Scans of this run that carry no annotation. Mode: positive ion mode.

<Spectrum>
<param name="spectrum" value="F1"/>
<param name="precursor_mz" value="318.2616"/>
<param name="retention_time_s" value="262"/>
<mz_values>177.9009 199.1692 218.0409 226.1398 245.1774 250.1601 283.1877 288.1555 316.2173 318.2600</mz_values>
<intensity_values>326 955 392 326 348 311 326 370 621 999</intensity_values>
</Spectrum>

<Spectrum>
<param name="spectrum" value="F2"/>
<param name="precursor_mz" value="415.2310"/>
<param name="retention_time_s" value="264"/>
<mz_values>111.0876 165.0915 171.1008 185.0910 188.0784 275.1315 397.2315 399.2552 413.2538 415.2286</mz_values>
<intensity_values>291 339 297 333 339 339 321 297 509 999</intensity_values>
</Spectrum>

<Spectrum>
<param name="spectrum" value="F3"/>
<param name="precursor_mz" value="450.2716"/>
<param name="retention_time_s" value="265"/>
<mz_values>218.0998 227.1189 232.1284 236.0990 245.1362 253.1467 397.2127 405.1942 415.2311 448.1738</mz_values>
<intensity_values>356 465 407 337 757 363 496 407 999 363</intensity_values>
</Spectrum>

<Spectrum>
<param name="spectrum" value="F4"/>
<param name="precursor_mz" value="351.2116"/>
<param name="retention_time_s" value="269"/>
<mz_values>107.0743 133.1012 153.0561 277.0629 284.1399 322.6552 327.3729 334.2062 349.2053 351.2121</mz_values>
<intensity_values>82 76 85 94 76 79 92 77 115 999</intensity_values>
</Spectrum>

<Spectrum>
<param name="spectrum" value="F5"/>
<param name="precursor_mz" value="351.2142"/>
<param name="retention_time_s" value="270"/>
<mz_values>110.9996 154.0795 197.8501 212.0906 276.9702 289.2108 308.1972 349.1584 349.1939 351.2138</mz_values>
<intensity_values>132 140 148 156 134 150 140 247 193 999</intensity_values>
</Spectrum>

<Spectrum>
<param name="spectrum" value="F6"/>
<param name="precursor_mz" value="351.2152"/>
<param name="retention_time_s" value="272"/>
<mz_values>101.0594 155.0790 182.0631 205.1292 212.9114 291.1530 309.1456 317.2161 349.1975 351.2121</mz_values>
<intensity_values>155 111 138 127 133 125 194 119 113 999</intensity_values>
</Spectrum>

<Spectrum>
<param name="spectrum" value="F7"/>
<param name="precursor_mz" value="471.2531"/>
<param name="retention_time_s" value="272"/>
<mz_values>177.1241 185.7794 226.9936 317.1346 343.0201 346.2119 469.2361 469.3367 469.3825 471.2526</mz_values>
<intensity_values>690 628 669 639 577 690 999 917 834 752</intensity_values>
</Spectrum>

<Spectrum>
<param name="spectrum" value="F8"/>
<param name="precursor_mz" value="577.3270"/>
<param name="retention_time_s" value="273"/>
<mz_values>221.1415 310.9770 332.1825 375.2176 454.4641 463.2649 476.0146 575.0980 575.3235 575.5706</mz_values>
<intensity_values>999 559 623 605 568 779 633 568 568 596</intensity_values>
</Spectrum>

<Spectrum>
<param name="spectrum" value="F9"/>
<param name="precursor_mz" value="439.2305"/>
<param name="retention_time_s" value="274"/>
<mz_values>205.1349 279.2000 283.2414 312.0906 373.2122 431.2367 436.2238 436.2833 437.2433 439.2269</mz_values>
<intensity_values>467 458 431 449 449 495 467 477 651 999</intensity_values>
</Spectrum>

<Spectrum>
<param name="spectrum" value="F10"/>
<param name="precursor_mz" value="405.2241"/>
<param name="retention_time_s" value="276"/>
<mz_values>156.1019 161.1193 203.2298 227.2217 231.1291 285.2210 293.1737 317.0958 389.1411 393.1990</mz_values>
<intensity_values>850 775 641 880 746 656 999 656 746 701</intensity_values>
</Spectrum>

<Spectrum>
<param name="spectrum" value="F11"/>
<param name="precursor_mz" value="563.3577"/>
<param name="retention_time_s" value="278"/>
<mz_values>211.1729 370.1202 390.8271 434.2590 435.9942 465.7765 546.6493 551.1251 561.3322 563.3549</mz_values>
<intensity_values>361 486 444 409 389 389 437 395 999 881</intensity_values>
</Spectrum>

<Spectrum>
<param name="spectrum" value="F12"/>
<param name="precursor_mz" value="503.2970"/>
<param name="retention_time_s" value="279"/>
<mz_values>152.0607 261.1083 286.6917 293.9376 370.8175 485.2688 486.2732 487.2523 500.2703 503.2961</mz_values>
<intensity_values>483 362 349 382 349 369 537 463 503 999</intensity_values>
</Spectrum>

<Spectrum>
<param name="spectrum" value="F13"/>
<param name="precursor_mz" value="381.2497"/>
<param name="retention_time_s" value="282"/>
<mz_values>133.1105 161.1346 217.0492 222.9020 309.1870 319.0339 322.9558 365.2188 379.2689 381.2501</mz_values>
<intensity_values>249 180 180 200 185 190 205 258 239 999</intensity_values>
</Spectrum>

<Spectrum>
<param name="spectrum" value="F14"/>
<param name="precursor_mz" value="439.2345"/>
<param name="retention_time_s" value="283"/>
<mz_values>123.0361 191.0818 219.1769 238.1646 279.1471 291.1567 409.1297 419.7559 436.2752 439.2311</mz_values>
<intensity_values>434 333 333 384 326 376 348 311 427 999</intensity_values>
</Spectrum>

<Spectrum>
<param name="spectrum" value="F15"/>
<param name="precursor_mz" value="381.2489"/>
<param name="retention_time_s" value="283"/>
<mz_values>111.0751 171.8955 277.1160 279.0573 302.1760 308.1099 309.6663 343.2305 362.2263 381.2477</mz_values>
<intensity_values>234 250 265 255 255 255 255 239 255 999</intensity_values>
</Spectrum>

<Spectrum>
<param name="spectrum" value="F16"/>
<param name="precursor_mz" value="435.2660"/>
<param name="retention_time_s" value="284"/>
<mz_values>122.0800 207.0835 299.7042 310.1287 313.1816 417.2560 433.2140 433.2534 433.2935 435.2691</mz_values>
<intensity_values>165 162 162 180 177 270 504 477 189 999</intensity_values>
</Spectrum>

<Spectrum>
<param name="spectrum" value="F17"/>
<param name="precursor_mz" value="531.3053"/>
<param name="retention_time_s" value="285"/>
<mz_values>89.8851 191.1285 237.1061 362.6581 395.2140 395.7206 498.2824 524.6853 525.3738 529.3563</mz_values>
<intensity_values>653 666 640 719 666 693 640 999 759 959</intensity_values>
</Spectrum>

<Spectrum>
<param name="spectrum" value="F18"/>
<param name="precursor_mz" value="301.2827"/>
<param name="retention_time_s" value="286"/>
<mz_values>91.0542 137.0539 141.0881 169.0375 202.0769 222.1301 240.2316 264.2045 291.1534 299.7009</mz_values>
<intensity_values>952 505 599 576 552 505 999 705 564 799</intensity_values>
</Spectrum>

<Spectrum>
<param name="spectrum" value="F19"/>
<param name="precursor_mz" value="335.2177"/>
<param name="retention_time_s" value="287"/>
<mz_values>103.1266 135.1131 159.1199 185.0452 240.2266 241.0818 248.0309 319.2682 333.2029 335.2176</mz_values>
<intensity_values>170 159 170 174 155 232 190 201 190 999</intensity_values>
</Spectrum>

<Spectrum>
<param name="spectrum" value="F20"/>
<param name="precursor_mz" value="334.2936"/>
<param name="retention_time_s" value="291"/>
<mz_values>201.2175 242.7716 296.0222 298.2107 298.2681 302.1758 316.2832 319.1815 332.6979 334.2962</mz_values>
<intensity_values>158 203 165 169 362 158 999 169 158 792</intensity_values>
</Spectrum>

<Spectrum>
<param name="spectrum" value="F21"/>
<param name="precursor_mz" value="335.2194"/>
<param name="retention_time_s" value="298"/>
<mz_values>125.0953 144.8618 199.0666 290.0708 291.1598 299.2459 301.1941 333.1670 333.2000 335.2180</mz_values>
<intensity_values>132 159 124 130 130 148 143 164 246 999</intensity_values>
</Spectrum>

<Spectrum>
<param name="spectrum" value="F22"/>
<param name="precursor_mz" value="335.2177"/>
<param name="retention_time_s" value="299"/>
<mz_values>199.1791 209.1649 225.1178 263.0121 296.1432 326.6712 329.6742 333.1562 333.2011 335.2175</mz_values>
<intensity_values>146 128 137 183 158 131 134 131 186 999</intensity_values>
</Spectrum>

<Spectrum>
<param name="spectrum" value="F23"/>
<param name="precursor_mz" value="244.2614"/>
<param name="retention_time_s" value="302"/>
<mz_values>117.9422 151.1099 192.1367 193.1172 205.0494 206.0766 215.1182 225.1565 226.8738 244.2610</mz_values>
<intensity_values>88 80 100 108 86 118 104 84 78 999</intensity_values>
</Spectrum>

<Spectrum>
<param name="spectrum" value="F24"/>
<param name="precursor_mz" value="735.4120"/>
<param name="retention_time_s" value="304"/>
<mz_values>137.1263 172.1384 292.2038 304.2780 440.9953 588.1582 658.1093 733.4030 733.4536 735.4117</mz_values>
<intensity_values>150 156 160 150 169 176 153 221 166 999</intensity_values>
</Spectrum>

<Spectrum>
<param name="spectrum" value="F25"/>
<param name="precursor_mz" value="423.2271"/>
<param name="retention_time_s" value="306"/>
<mz_values>171.1400 198.1389 213.1327 304.1447 349.1888 365.0200 387.7927 403.2307 421.2487 423.2259</mz_values>
<intensity_values>176 155 210 196 162 162 183 158 331 999</intensity_values>
</Spectrum>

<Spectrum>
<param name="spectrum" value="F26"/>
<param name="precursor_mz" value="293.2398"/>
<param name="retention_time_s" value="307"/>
<mz_values>122.0733 160.1317 183.1012 209.1160 250.8596 274.2266 283.7140 291.1498 291.2747 293.2418</mz_values>
<intensity_values>231 631 204 223 235 204 172 180 184 999</intensity_values>
</Spectrum>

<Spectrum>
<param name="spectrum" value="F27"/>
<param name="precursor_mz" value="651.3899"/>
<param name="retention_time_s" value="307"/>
<mz_values>155.1560 227.1365 337.2728 381.2051 383.2672 445.7339 458.7127 649.2961 649.4023 651.3907</mz_values>
<intensity_values>166 232 174 156 188 177 163 170 221 999</intensity_values>
</Spectrum>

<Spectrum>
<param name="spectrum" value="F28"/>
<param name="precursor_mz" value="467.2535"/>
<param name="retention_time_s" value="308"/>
<mz_values>124.1268 171.1329 282.1976 294.1797 299.0878 306.1812 396.1403 419.0915 465.2379 467.2531</mz_values>
<intensity_values>155 158 138 141 141 138 149 152 177 999</intensity_values>
</Spectrum>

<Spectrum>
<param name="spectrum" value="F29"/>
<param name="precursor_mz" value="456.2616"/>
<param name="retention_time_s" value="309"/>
<mz_values>94.0705 199.0387 200.0760 239.1021 245.1465 249.1070 251.0172 272.8392 410.1889 452.3714</mz_values>
<intensity_values>619 661 633 718 619 872 633 788 999 633</intensity_values>
</Spectrum>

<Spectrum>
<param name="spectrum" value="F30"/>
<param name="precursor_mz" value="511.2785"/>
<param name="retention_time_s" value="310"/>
<mz_values>171.1346 235.1656 238.1002 293.1260 310.2058 451.1003 496.8043 499.1757 508.2898 511.2762</mz_values>
<intensity_values>999 366 396 374 358 496 366 381 442 717</intensity_values>
</Spectrum>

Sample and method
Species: Homo sapiens
MS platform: maXis
This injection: clinical group: healthy; method: electrospray ionization (positive), C18 reverse phase, maXis Impact; extract: ethanol-water (1:1); material: skin swab
Dataset: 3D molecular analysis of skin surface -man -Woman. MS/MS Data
